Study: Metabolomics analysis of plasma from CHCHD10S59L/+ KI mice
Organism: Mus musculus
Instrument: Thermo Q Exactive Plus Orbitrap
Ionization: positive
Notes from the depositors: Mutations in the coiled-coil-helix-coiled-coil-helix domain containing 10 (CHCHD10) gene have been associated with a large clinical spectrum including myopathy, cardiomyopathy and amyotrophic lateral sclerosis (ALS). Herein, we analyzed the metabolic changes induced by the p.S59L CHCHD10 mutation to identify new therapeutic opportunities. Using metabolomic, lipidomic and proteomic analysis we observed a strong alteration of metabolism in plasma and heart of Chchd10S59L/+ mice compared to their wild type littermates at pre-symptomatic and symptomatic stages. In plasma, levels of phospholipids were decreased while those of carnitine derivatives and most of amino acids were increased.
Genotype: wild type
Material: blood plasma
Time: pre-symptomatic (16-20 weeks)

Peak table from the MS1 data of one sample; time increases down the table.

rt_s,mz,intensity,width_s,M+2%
356,170.060,1.1e6,4,-
356,130.066,8.2e5,4,-
356,463.108,3.9e5,3,-
356,160.076,3.4e5,4,-
356,115.055,2.9e5,3,-
356,142.065,2.7e5,4,-
357,73.029,2.4e5,6,-
357,209.093,7.5e5,4,-
357,305.023,5.7e5,5,-
357,192.065,3.2e5,3,-
357,86.061,6.5e5,7,-
357,231.171,2.7e5,2,-
358,72.082,8.4e5,6,-
358,316.249,5.8e5,3,-
358,227.080,5.8e5,3,-
358,364.122,1.1e6,2,-
358,74.061,4.8e5,3,-
358,248.126,1.2e6,6,-
359,249.062,2.0e6,3,-
359,375.138,4.0e5,5,-
359,385.037,4.4e5,3,-
359,112.076,5.0e5,2,-
360,61.041,5.8e5,2,-
360,362.242,3.6e5,3,-
361,173.079,5.2e5,7,-
361,194.118,3.4e5,2,-
361,215.126,2.7e5,16,-
362,191.082,1.3e6,4,-
362,261.132,2.6e5,14,-
363,375.211,6.7e5,2,-
364,90.986,3.5e5,5,-
364,703.869,1.1e6,6,-
364,772.859,3.5e5,6,-
364,295.943,3.2e5,5,-
364,805.850,2.8e5,3,-
365,668.872,3.4e5,5,-
365,737.362,2.8e5,5,-
365,805.349,4.6e5,5,-
365,228.085,4.0e5,7,-
365,804.848,1.6e6,5,-
365,736.860,1.1e6,6,-
365,170.079,1.0e6,8,-
365,132.004,9.4e5,7,-
365,201.093,3.1e5,11,-
365,771.356,4.2e5,5,-
366,156.063,2.9e5,7,-
366,80.949,3.9e5,8,-
367,352.898,3.0e5,11,-
367,128.071,1.6e6,4,-
367,488.874,2.8e5,12,-
368,74.097,6.6e5,4,-
368,420.886,4.4e5,10,-
368,61.041,5.2e5,3,-
368,347.231,3.7e5,9,-
368,281.905,3.0e5,14,-
369,80.949,3.7e5,2,-
369,216.923,9.4e5,14,-
369,230.064,3.8e5,5,-
369,218.920,3.0e5,11,-
369,211.070,2.9e5,8,-
370,302.197,8.3e5,5,-
370,114.092,4.7e5,9,-
370,217.105,4.2e5,14,-
370,194.118,3.7e5,9,-
371,623.319,3.4e5,4,-
371,61.041,5.1e5,4,-
371,601.337,2.5e5,4,-
372,583.326,5.6e5,3,7
372,267.117,3.8e5,5,-
372,167.093,3.2e5,7,-
373,86.061,6.2e5,3,-
373,270.065,4.4e5,5,-
373,118.066,3.4e5,2,-
373,559.333,1.3e6,3,4
373,173.056,2.9e5,2,-
373,220.109,2.6e5,3,-
373,123.056,3.2e5,2,-
373,149.060,2.5e5,2,-
374,266.056,1.4e6,2,-
374,288.038,5.4e5,2,-
374,61.041,4.8e5,1,-
374,310.020,3.8e5,2,-
374,206.024,3.3e5,2,-
374,141.066,9.3e5,3,-
375,112.076,5.5e5,15,-
375,346.026,2.0e6,6,-
375,288.218,1.3e6,2,-
375,118.066,8.6e5,6,-
375,549.989,3.2e5,6,-
375,285.095,2.9e5,2,-
376,149.060,5.5e5,5,-
376,465.100,4.5e5,3,-
376,104.071,3.3e5,35,-
376,86.061,6.4e5,5,-
376,482.001,3.4e5,5,-
376,397.112,3.2e5,4,-
376,278.038,3.2e5,5,-
376,190.087,2.7e5,5,-
376,248.126,3.7e5,8,-
376,131.050,3.4e5,5,-
